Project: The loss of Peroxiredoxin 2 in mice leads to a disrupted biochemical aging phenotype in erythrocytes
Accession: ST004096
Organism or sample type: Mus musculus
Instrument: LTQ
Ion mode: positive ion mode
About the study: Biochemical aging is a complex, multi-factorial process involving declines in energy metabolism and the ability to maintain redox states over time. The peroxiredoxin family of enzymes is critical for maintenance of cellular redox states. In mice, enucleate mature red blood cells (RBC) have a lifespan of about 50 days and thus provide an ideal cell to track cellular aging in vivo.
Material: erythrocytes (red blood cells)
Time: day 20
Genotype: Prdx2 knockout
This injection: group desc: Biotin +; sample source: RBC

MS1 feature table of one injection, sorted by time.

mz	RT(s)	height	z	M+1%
265.1	368	1.7e4	-	-
222.0	368	1.6e4	-	-
706.5	368	1.6e4	-	-
781.5	368	1.5e4	-	-
540.3	368	1.4e4	-	-
690.0	368	1.2e4	-	-
143.2	368	1.0e4	-	-
543.3	368	8.7e3	-	-
829.8	368	5.7e4	-	-
637.3	368	2.8e4	1	63
730.4	368	2.7e4	-	-
528.4	368	2.5e4	-	-
221.0	368	2.4e4	-	-
490.3	368	2.3e4	-	-
331.7	368	2.1e4	-	-
458.3	368	2.1e4	-	-
352.4	368	1.9e4	-	-
320.4	368	1.9e4	-	-
843.5	368	1.8e4	-	-
249.1	368	1.3e4	-	-
865.8	368	1.2e4	-	-
929.8	368	1.2e4	-	-
715.0	368	1.1e4	-	-
664.8	368	7.9e3	-	-
328.9	369	5.8e4	-	-
330.8	369	5.4e4	-	-
483.3	369	4.2e4	-	-
615.4	369	4.0e4	-	-
616.3	369	4.0e4	-	-
428.1	369	3.3e4	-	-
640.1	369	2.7e4	-	-
298.2	369	2.3e4	-	-
318.2	369	2.2e4	-	-
429.1	369	1.9e4	-	-
822.4	369	1.9e4	-	-
373.1	369	1.8e4	-	-
862.4	369	1.3e4	-	-
893.3	369	1.2e4	-	-
598.1	369	1.0e4	-	-
575.6	369	8.9e3	-	-
476.4	369	7.9e3	-	-
332.8	369	3.9e4	-	-
306.0	369	2.7e4	-	-
387.4	369	2.7e4	-	-
897.5	369	2.3e4	-	-
267.1	369	2.0e4	-	-
254.2	369	1.5e4	-	-
649.2	369	1.3e4	-	-
626.3	369	1.2e4	-	-
841.1	369	1.0e4	-	-
819.2	369	2.9e4	-	-
293.1	369	2.9e4	-	-
404.4	369	2.8e4	-	-
467.1	369	2.0e4	-	-
259.2	369	1.9e4	-	-
851.6	369	1.4e4	-	-
884.3	369	1.4e4	-	-
626.6	369	1.3e4	-	-
901.8	369	1.3e4	-	-
593.6	370	5.3e4	-	-
609.5	370	4.3e4	-	-
807.8	370	3.4e4	-	-
719.6	370	2.5e4	-	-
489.4	370	2.4e4	-	-
103.2	370	2.4e4	-	-
491.3	370	1.9e4	-	-
627.3	370	1.8e4	-	-
893.8	370	1.7e4	-	-
702.2	370	1.7e4	-	-
596.2	370	1.5e4	-	-
711.1	370	1.5e4	-	-
335.5	370	1.4e4	-	-
844.4	370	1.4e4	-	-
471.2	370	1.1e4	-	-
752.3	370	9.4e3	-	-
799.7	370	3.8e4	-	-
447.3	370	2.7e4	1	40
361.5	370	2.5e4	-	-
507.2	370	2.4e4	-	-
915.0	370	2.4e4	-	-
480.2	370	2.2e4	-	-
720.6	370	2.1e4	-	-
510.7	370	1.9e4	-	-
911.2	370	1.5e4	1	53
357.3	370	1.5e4	-	-
341.5	370	1.4e4	-	-
600.2	370	1.4e4	-	-
842.7	370	1.3e4	-	-
838.0	370	1.3e4	-	-
571.5	371	5.3e4	-	-
330.0	371	5.1e4	-	-
804.3	371	4.0e4	-	-
888.1	371	3.5e4	-	-
405.2	371	3.3e4	-	-
826.4	371	2.9e4	-	-
308.1	371	2.4e4	-	-
895.6	371	2.4e4	-	-
583.1	371	2.3e4	-	-
914.1	371	1.9e4	-	-
879.2	371	1.4e4	-	-
514.1	371	1.3e4	-	-
414.0	371	4.9e4	-	-
549.4	371	4.4e4	1	36
406.4	371	3.1e4	-	-
333.8	371	2.2e4	-	-
509.9	371	2.2e4	-	-
318.8	371	2.1e4	-	-
552.0	371	1.8e4	-	-
311.1	371	1.8e4	-	-
541.0	371	1.7e4	-	-
535.9	371	1.5e4	-	-
274.2	371	1.4e4	-	-
116.2	371	8.3e3	-	-
800.5	371	3.7e4	-	-
818.1	371	3.1e4	-	-
313.3	371	2.9e4	-	-
803.5	371	2.7e4	-	-
899.6	371	2.4e4	1	90
701.6	371	2.4e4	-	-
236.1	371	2.1e4	-	-
849.5	371	1.7e4	-	-
348.2	371	1.7e4	-	-
469.2	371	1.6e4	-	-
346.1	371	1.6e4	-	-
276.1	371	1.6e4	-	-
444.4	371	1.5e4	-	-
465.7	371	1.3e4	-	-
907.6	371	1.2e4	-	-
491.9	371	9.6e3	-	-
302.1	372	4.9e4	-	-
746.3	372	4.7e4	-	-
339.4	372	4.2e4	-	-
393.2	372	3.8e4	-	-
283.1	372	3.7e4	-	-
729.9	372	3.5e4	-	-
390.4	372	3.2e4	-	-
298.1	372	3.1e4	-	-
295.1	372	2.9e4	-	-
758.5	372	2.7e4	-	-
783.8	372	2.5e4	-	-
914.5	372	2.5e4	-	-
222.1	372	2.3e4	-	-
430.5	372	2.3e4	-	-
860.7	372	2.3e4	-	-
520.4	372	2.0e4	-	-
538.8	372	1.9e4	-	-
523.6	372	1.7e4	-	-
481.2	372	1.7e4	-	-
315.2	372	1.7e4	-	-
547.2	372	1.7e4	-	-
573.6	372	1.4e4	-	-
875.5	372	1.2e4	-	-
528.2	372	4.4e4	-	-
832.0	372	3.1e4	-	-
226.2	372	2.7e4	-	-
334.8	372	2.6e4	-	-
671.9	372	2.4e4	-	-
240.2	372	2.3e4	-	-
889.1	372	2.1e4	-	-
561.0	372	1.9e4	-	-
773.5	372	1.9e4	-	-
237.1	372	1.9e4	-	-
496.3	372	1.8e4	-	-
522.4	372	1.7e4	-	-
754.4	372	1.6e4	-	-
615.7	372	1.6e4	-	-
462.3	372	1.4e4	-	-
711.8	372	1.1e4	-	-
521.7	372	9.6e3	-	-
832.6	373	4.6e4	-	-
360.3	373	4.3e4	-	-
445.3	373	3.9e4	-	-
798.5	373	2.7e4	-	-
273.1	373	2.7e4	-	-
644.4	373	2.4e4	-	-
386.6	373	2.4e4	-	-
838.6	373	2.3e4	-	-
300.1	373	2.3e4	-	-
275.1	373	2.2e4	-	-
270.1	373	2.1e4	-	-
376.2	373	1.9e4	-	-
464.3	373	1.8e4	-	-
741.8	373	1.7e4	-	-
745.2	373	1.7e4	-	-
511.4	373	1.6e4	-	-
378.4	373	1.6e4	-	-
672.5	373	1.5e4	-	-
723.5	373	1.3e4	-	-
460.1	373	1.2e4	-	-
105.1	373	1.0e4	-	-
194.2	373	5.6e4	-	-
785.5	373	3.9e4	-	-
332.0	373	3.7e4	-	-
399.3	373	3.5e4	-	-
384.3	373	3.3e4	-	-
720.0	373	3.3e4	-	-
505.4	373	3.2e4	-	-
268.2	373	3.1e4	-	-
799.5	373	3.0e4	-	-
343.5	373	2.6e4	-	-
